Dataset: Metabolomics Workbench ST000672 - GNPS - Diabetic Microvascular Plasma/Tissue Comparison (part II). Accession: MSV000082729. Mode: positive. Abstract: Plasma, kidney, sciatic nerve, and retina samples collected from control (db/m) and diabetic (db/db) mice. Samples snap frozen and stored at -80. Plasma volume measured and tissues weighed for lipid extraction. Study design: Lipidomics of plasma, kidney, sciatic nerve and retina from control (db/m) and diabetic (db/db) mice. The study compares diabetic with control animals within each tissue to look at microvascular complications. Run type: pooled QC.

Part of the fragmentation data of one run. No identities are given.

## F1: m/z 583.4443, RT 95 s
184.0727/112
442.3212/28
478.3346/79
494.7621/21
496.3393/999
583.4449/54

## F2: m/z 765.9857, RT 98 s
184.0730/20
459.2488/264
496.3420/23
518.3215/999
519.3221/119
544.3340/22
583.3613/25
707.3477/30
748.4250/34
765.9814/230

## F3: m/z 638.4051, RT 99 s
86.0972/8
184.0733/304
300.2898/13
461.3390/9
478.2605/12
478.3255/9
496.3355/32
534.2745/33
534.2998/20
578.3279/18
580.3588/367
620.3841/23
638.4018/999

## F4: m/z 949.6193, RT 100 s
184.0703/32
478.3242/25
496.3388/999
518.3198/23
949.6204/349

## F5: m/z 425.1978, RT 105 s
59.0650/13
85.0297/8
88.1124/35
239.1431/27
240.1544/28
305.2057/23
322.3183/25
324.2041/9
326.3048/19
365.1979/10
367.1966/12
389.3332/10
408.3414/108
425.1967/999

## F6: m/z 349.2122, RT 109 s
98.9884/7
113.0658/10
185.9577/9
194.8842/10
254.0080/8
254.8988/19
286.8954/23
296.9161/30
308.2625/13
314.9285/25
331.9504/35
331.9644/10
332.0107/17
349.2135/999

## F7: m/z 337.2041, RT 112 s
59.0653/148
128.1067/109
142.1277/115
151.0934/384
170.9957/330
199.0272/102
222.2487/143
225.0444/108
236.1382/111
236.1502/111
279.0945/398
319.1794/129
319.2005/999
320.2956/798

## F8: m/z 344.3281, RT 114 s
59.0630/182
98.9844/173
152.0640/52
153.0702/41
174.9926/137
215.0264/81
228.1019/36
251.0022/208
251.0407/47
256.2265/60
327.0058/361
327.0801/999
327.1921/35
344.3289/319

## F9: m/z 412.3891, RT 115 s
55.0558/36
59.0632/325
59.0753/44
81.0703/11
88.1162/96
100.1124/232
102.1295/58
295.1934/11
325.2788/23
374.3055/86
377.2947/12
377.3139/37
395.3041/25
412.3902/999

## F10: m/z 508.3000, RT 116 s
104.1165/29
191.1029/29
308.3058/50
367.2825/999
508.2992/643

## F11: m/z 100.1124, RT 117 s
53.0430/57
55.0572/999
58.0712/28
83.0873/887
100.1143/976

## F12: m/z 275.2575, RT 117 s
89.0616/50
98.9729/157
113.9483/673
131.9595/121
154.9782/575
157.0206/198
165.0694/67
173.9767/139
196.9457/221
214.9522/231
215.0334/578
256.9656/999

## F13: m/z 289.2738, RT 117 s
233.1899/462
272.2468/999

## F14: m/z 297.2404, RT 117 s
84.0855/15
95.0848/24
150.0292/61
154.0634/31
155.0777/57
195.9121/23
196.1532/69
210.1608/108
213.0856/12
239.1525/13
255.1757/40
280.2674/111
281.0538/125
297.2402/999

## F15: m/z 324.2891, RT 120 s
62.0649/78
88.1110/53
139.0158/50
181.0585/142
191.1824/58
195.0955/59
195.1137/118
223.1078/294
279.0954/212
282.1829/138
289.2606/72
307.2252/74
307.2623/197
324.2847/999

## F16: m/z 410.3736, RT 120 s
59.0632/302
100.1137/40
119.0917/6
149.0179/22
184.0706/12
311.1691/21
369.2102/59
369.2336/11
375.2640/23
410.3762/999

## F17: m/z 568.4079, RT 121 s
104.1071/23
184.0728/123
492.3442/66
510.3565/999
568.4053/178

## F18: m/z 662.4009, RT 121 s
184.0722/77
397.3009/11
419.2755/61
479.3342/153
499.2205/11
521.3865/14
543.2632/46
602.3274/64
603.3309/142
603.3782/18
644.3853/21
644.4363/16
660.3260/16
662.4014/999

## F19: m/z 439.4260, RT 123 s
88.1130/412
239.1573/58
240.1580/58
250.1773/73
266.2801/136
267.2894/889
284.2990/142
285.2957/481
319.1980/244
365.2611/72
376.3198/137
396.2531/104
421.2852/592
439.4227/999

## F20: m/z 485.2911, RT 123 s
104.1083/611
275.0813/221
284.0415/224
351.2139/997
352.3204/999

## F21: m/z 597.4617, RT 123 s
104.1086/30
184.0740/169
185.0751/29
492.3586/70
493.1741/30
508.7337/35
510.3540/999
579.5098/52
580.3339/75
597.4614/110

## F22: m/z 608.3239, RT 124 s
86.1006/18
104.1066/40
125.0009/26
184.0728/765
192.9501/21
433.2109/18
445.2081/46
467.3347/28
489.2300/60
492.2800/65
548.3010/154
608.3222/999

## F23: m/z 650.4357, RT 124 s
86.0970/9
184.0714/284
212.1030/7
467.3615/16
531.2961/6
532.3279/18
570.4864/6
592.4041/43
632.3582/35
632.4512/26
648.3821/13
650.4370/999

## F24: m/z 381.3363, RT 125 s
97.1055/125
100.1055/191
102.9701/129
109.0982/149
127.0870/215
177.1663/127
191.1722/329
195.1207/177
196.1206/133
252.0820/479
260.9547/828
317.3078/170
321.2263/228
363.3214/999

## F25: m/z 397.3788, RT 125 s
186.1365/78
204.1803/107
269.2208/79
270.2283/186
288.2395/177
295.1930/179
296.1974/554
317.2878/70
335.2915/303
337.2596/77
352.3196/999
362.2678/92
380.2874/470
397.3781/307

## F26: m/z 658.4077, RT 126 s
184.0735/104
317.3048/206
325.1189/34
390.1003/26
475.3174/43
475.3445/57
479.3720/36
599.3156/28
599.3329/60
640.3573/28
641.3535/35
641.4042/115
641.4376/32
658.4026/999

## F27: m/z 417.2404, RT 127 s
279.2131/50
295.1896/179
296.1885/128
296.1986/77
297.1912/277
297.2043/219
319.3090/107
354.3350/351
357.1985/113
357.2373/254
357.2652/56
400.2725/119
400.3332/90
417.2369/999

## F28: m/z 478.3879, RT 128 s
88.1138/230
100.1121/151
184.0821/66
297.1984/61
298.1894/159
344.1866/115
344.1974/140
355.0862/127
358.2249/184
377.2038/394
418.1735/66
418.2322/111
460.3502/104
478.3844/999

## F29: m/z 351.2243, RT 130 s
109.1036/70
151.0988/64
152.1030/76
161.0579/60
291.2729/72
298.9116/90
306.1384/117
308.1510/78
310.1724/999
315.9260/53
316.9265/119
333.2103/54
334.2236/54
334.2977/294

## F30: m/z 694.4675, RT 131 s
184.0739/395
341.3124/73
378.2020/70
511.3349/506
553.3820/66
573.4175/272
574.4224/937
579.5396/237
633.4375/97
634.4314/999
635.3323/899
635.4327/69
636.4089/103
644.4357/103

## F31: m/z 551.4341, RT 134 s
294.2618/27
295.1931/999
313.2032/52
491.1376/21
551.4319/652

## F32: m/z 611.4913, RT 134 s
184.0697/68
294.2650/20
295.1934/999
313.2047/53
355.2159/64
524.3694/105
551.4348/909

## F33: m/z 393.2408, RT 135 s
57.0710/38
149.0210/102
151.0236/124
168.0377/87
220.1130/25
311.1866/207
319.2029/135
333.1451/92
333.2082/230
358.3098/64
376.2677/554
393.2428/999

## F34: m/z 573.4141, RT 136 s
453.1872/852
453.2400/34
471.1888/46
513.2310/36
513.2410/43
573.4148/999

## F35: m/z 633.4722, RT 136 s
184.0743/425
185.0766/73
377.1871/31
453.1899/114
489.2869/35
548.3552/172
573.2603/64
573.4156/999
574.3337/38
574.4200/26
616.3720/179

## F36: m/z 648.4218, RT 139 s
184.0717/38
405.2904/39
440.3579/23
465.3466/20
465.3663/17
507.3698/36
529.2874/172
588.3634/45
588.4052/9
589.3470/167
613.3539/26
613.3883/12
630.3484/16
648.4185/999

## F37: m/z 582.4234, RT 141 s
184.0726/116
506.3587/78
524.3712/999
582.4248/121

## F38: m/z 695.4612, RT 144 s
104.1075/91
184.0721/110
203.0111/60
476.3492/68
518.3999/63
554.3310/959
554.8351/318
562.3215/91
580.5460/46
605.1898/91
635.2135/77
637.4242/46
659.3980/59
695.4520/999

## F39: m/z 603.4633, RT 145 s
262.0574/32
321.2108/999
462.3282/35
542.2240/63
543.2612/20
603.4684/801

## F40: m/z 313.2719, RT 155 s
83.0867/23
91.0551/705
95.0862/25
149.0231/999
205.0861/254
222.1144/39
226.1524/43
239.0865/36
295.1844/40
295.2899/45
296.1772/25
296.2244/25
296.2609/25
313.2739/706

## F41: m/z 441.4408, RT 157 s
59.0629/27
88.1130/596
321.2093/355
336.3216/37
353.2740/31
354.2388/57
354.3312/17
354.3643/19
381.2423/142
381.2829/45
383.3184/37
406.3366/44
423.3571/21
441.4410/999

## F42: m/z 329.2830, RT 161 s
80.9719/57
88.1150/54
98.9853/999
100.0785/140
123.0504/57
174.9936/298
176.9877/302
250.9885/61
251.0026/81
252.9997/525
311.2672/101
311.3136/146
312.2993/225
329.2840/104

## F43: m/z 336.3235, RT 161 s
69.0728/14
89.0601/24
97.1021/17
149.0250/21
150.0254/95
151.0885/42
209.0955/75
256.9694/83
277.1573/29
319.2930/493
336.3206/999

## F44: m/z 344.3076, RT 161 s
58.0674/28
98.9847/133
152.0623/34
168.0527/42
174.0328/36
174.9919/102
215.0247/25
233.0338/34
251.0005/103
251.0481/44
268.2980/114
327.0098/236
327.0815/771
344.3093/999

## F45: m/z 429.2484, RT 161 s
59.0659/94
88.1212/91
89.1256/46
131.0015/74
295.1984/999
309.2070/767
309.2211/143
369.2270/279
369.2701/31
429.2524/901

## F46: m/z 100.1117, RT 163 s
53.0402/28
55.0580/999
58.0723/26
83.0868/855
100.1150/912

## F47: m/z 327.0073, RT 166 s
59.0605/44
77.0436/190
88.1179/190
98.9835/870
151.0529/106
153.0735/36
174.9913/681
215.0268/42
233.0295/176
250.9989/503
251.0542/183
310.1785/51
327.0038/999

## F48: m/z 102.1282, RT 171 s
58.0672/14
60.0481/516
60.0843/282
74.0967/11
102.1295/999

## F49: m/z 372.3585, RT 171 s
59.0628/999
60.0835/62
88.1099/145
88.1165/122
228.1013/90
327.0071/72
327.2024/108
337.2649/73
337.3116/147
355.1118/973
355.3080/75
355.3232/75
355.3605/264
372.3633/567

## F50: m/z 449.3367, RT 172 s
59.0633/303
84.0867/34
310.0196/97
449.3415/999

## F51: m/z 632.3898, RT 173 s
151.0778/19
225.1165/15
310.3042/24
341.2993/39
395.3086/58
447.3436/33
491.3728/692
533.3269/18
614.3917/151
632.3914/999

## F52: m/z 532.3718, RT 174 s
88.1153/12
102.1267/19
104.1091/14
133.0987/17
203.1792/22
264.0700/55
473.2347/50
473.2985/562
515.2686/34
515.2912/29
515.3400/34
515.3680/52
515.4066/29
532.3668/999

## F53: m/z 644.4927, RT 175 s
89.0648/18
133.0855/41
177.1185/14
184.0729/37
221.1431/23
341.3073/31
459.2563/21
459.2777/117
459.2990/23
503.3734/433
504.2749/15
585.3074/22
626.3787/69
644.4899/999

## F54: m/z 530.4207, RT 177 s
88.1132/285
100.1107/10
132.1400/19
146.9771/23
389.2505/8
468.2161/50
471.2767/17
471.2995/56
471.3137/25
471.3312/28
487.2852/17
530.4167/999

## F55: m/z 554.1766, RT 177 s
207.0324/116
223.0625/226
266.9997/248
281.0514/229
297.0855/58
341.0199/52
355.0698/731
371.1000/999
445.1090/37
519.1359/30
537.1390/80
537.1614/41
537.4410/43
554.1747/301

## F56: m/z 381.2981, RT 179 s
59.0646/18
88.1110/21
97.0984/45
103.1322/23
172.9452/165
172.9718/15
214.9873/50
216.9786/50
260.9497/221
296.1579/79
321.2064/123
323.2162/21
364.2908/87
381.2978/999

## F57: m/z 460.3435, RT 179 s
149.1310/70
151.1500/81
184.0676/41
195.1390/459
331.1912/81
381.0976/146
381.1135/46
386.0214/41
387.2497/774
407.1488/142
425.1664/188
443.1756/192
443.3211/219
460.3438/999

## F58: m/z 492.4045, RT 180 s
100.1100/72
102.1280/642
251.0442/281
307.1054/295
320.3295/202
325.2128/139
338.3417/173
363.1715/766
419.2350/351
433.2712/124
457.3137/102
457.3604/85
474.3383/103
475.2963/999

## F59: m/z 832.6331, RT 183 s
184.0745/154
313.3117/41
367.2806/39
488.2568/357
655.4910/84
673.4955/70
691.4899/65
772.4870/74
796.5118/61
814.4637/46
814.5422/461
815.4531/43
815.6058/163
832.6382/999

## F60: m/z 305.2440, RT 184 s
81.0768/13
84.0792/26
89.0630/20
109.1010/22
113.0562/8
305.2448/999

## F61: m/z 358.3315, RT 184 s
60.0456/32
88.1105/30
91.0538/30
152.0632/36
167.0873/24
228.0941/32
256.9651/146
264.2692/36
282.2790/122
300.2909/175
323.2150/44
341.0937/999
341.1952/24
358.3306/619

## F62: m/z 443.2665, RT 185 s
309.2091/301
323.2258/999
341.2247/20
383.2475/272
383.2779/91
383.2987/43
408.4090/35
443.2630/221

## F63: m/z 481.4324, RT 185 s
88.1119/143
309.1961/89
309.2101/219
323.2124/136
323.2238/136
323.2382/136
339.2105/210
421.1724/363
421.2063/300
421.2191/182
421.2276/104
481.4331/999

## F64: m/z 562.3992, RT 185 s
88.1135/135
211.0970/49
341.3073/129
367.2798/64
431.2585/29
502.2107/263
503.1964/75
517.3665/57
526.1744/19
544.3013/98
545.2566/78
545.3307/59
560.5759/80
562.3964/999

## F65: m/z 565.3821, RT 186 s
83.0843/414
100.1128/999
323.2314/98
505.2184/245
505.2898/122

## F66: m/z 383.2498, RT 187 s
323.2250/999
341.2348/23
383.2543/238

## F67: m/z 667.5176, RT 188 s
309.2094/276
323.2250/264
327.2227/7
341.2404/6
365.2390/6
383.2474/43
607.4937/209
665.3981/11
667.5157/999

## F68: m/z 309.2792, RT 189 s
69.0756/127
123.1135/28
124.0423/28
125.0425/28
127.0797/200
179.1461/34
207.1241/110
208.1124/110
226.1124/115
226.1519/268
263.2697/124
267.1439/166
291.2675/130
309.2751/999

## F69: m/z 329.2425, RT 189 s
80.9761/14
98.9844/216
174.9905/88
176.9893/26
250.9936/22
251.0042/10
252.9998/70
255.1169/10
270.1443/14
294.2192/11
294.2906/15
311.2719/15
312.1789/15
329.2429/999

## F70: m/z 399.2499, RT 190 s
57.0760/56
59.0646/103
88.1143/42
109.0993/47
143.0121/36
199.0689/83
205.1938/43
256.9627/72
299.1606/331
299.1787/77
338.9590/247
338.9724/165
381.3351/145
399.2473/999

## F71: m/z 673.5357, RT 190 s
315.2235/28
329.2413/999
367.2823/151
389.2598/81
613.4973/143
613.5225/29
630.3597/23
631.5084/30
673.5314/642

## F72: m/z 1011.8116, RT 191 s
309.2107/70
383.2445/31
635.5007/32
653.5006/32
667.5171/965
727.5410/132
951.6918/28
1011.8093/999

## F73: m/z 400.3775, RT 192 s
88.1132/247
89.0630/41
109.0999/30
121.0630/84
271.1560/327
299.1779/25
300.1674/25
311.2927/738
365.3529/251
383.2718/57
383.2846/64
383.2931/29
383.3408/107
400.3748/999

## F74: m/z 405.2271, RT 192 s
88.1145/6
241.0248/96
304.1653/36
341.2309/38
405.2301/999

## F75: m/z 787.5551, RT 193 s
184.0764/782
309.2083/255
383.2344/113
397.2900/366
443.2471/285
443.2680/999
503.1941/173
611.4728/143
628.4941/242
646.4725/909
689.5023/152
705.4631/154
727.4709/313
727.5471/208

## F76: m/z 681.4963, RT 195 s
89.0625/16
133.0880/26
177.1151/14
184.0725/14
221.1410/20
353.2057/13
353.2455/13
355.7954/19
385.3617/20
520.7028/31
672.9702/29
673.0031/70
673.4828/18
681.4880/999

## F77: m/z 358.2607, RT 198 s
98.9745/26
102.1308/24
152.0610/31
165.0718/23
174.0351/66
175.0415/23
229.0454/28
247.0492/30
251.0530/40
256.9654/166
341.0925/993
341.1826/24
341.2970/27
358.2561/999

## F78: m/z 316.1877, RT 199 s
91.0580/786
102.1293/999
255.9679/264

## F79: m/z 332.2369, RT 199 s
91.0554/23
107.0789/38
119.0872/53
149.0637/120
151.0277/90
315.1113/109
315.1577/22
315.2937/152
332.2374/999

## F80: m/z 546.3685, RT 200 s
88.1135/42
88.1231/15
397.3584/32
511.4117/91
546.3694/999

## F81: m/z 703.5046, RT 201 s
89.0608/16
113.0600/9
133.0862/44
177.1136/24
184.0719/236
221.1303/16
353.2049/10
385.3635/17
562.4248/14
568.8585/28
644.4408/17
694.9932/119
695.4847/12
703.5086/999

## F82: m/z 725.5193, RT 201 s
184.0697/582
335.1276/999
335.1817/160
341.3239/121
355.2276/288
392.2794/173
413.2629/873
542.4442/203
542.4712/153
542.5073/153
584.4127/158
665.3404/225
665.5516/469
717.0105/584

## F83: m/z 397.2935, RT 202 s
88.1115/88
155.0223/191
173.0417/289
187.9222/70
256.9758/27
285.1666/173
310.1736/90
337.1819/63
397.2899/999

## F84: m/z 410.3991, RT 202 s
88.1133/844
121.1044/124
138.0390/132
149.0222/387
150.0223/319
151.0244/456
167.0449/164
169.0410/83
235.1478/87
280.1563/71
281.1727/142
350.2414/484
393.2905/999
410.4024/873

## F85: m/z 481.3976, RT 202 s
88.1091/166
88.1190/331
89.1166/999
372.1010/340
464.4065/380

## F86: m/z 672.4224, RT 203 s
265.1431/20
341.3010/81
388.1626/18
465.3407/20
467.3752/79
483.3582/27
531.4022/660
531.4507/56
547.0328/84
559.0700/36
559.0854/22
637.1802/23
654.4068/135
672.4269/999

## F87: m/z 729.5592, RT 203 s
184.0703/152
185.0772/62
339.1506/23
339.2892/95
413.2704/999
570.4392/30
669.4183/32
711.3939/45
712.4246/22
729.5570/441

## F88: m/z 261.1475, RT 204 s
54.9875/76
98.9760/999
99.9791/321
140.0047/327
141.0089/270
141.0402/91
158.9909/501
159.0288/49
160.0025/32
160.0366/243
201.0383/146
201.0641/234
220.0605/38

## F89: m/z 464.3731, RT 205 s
74.0980/645
88.1157/89
223.0622/94
297.2816/54
341.0067/160
341.0354/29
417.3181/129
429.0894/33
447.1073/267
464.3699/999

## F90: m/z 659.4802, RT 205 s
89.0602/51
133.0861/57
177.1107/42
265.1674/40
341.3447/41
441.2625/63
518.3713/28
574.3820/54
642.4504/50
649.5101/19
650.9686/160
651.4558/57
651.4935/19
659.4778/999

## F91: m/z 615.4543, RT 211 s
89.0600/37
133.0820/32
177.1118/45
221.1384/27
385.3692/17
397.2384/22
459.9989/15
480.7930/15
554.3564/26
555.2050/23
606.9346/162
607.4410/51
613.4980/17
615.4539/999
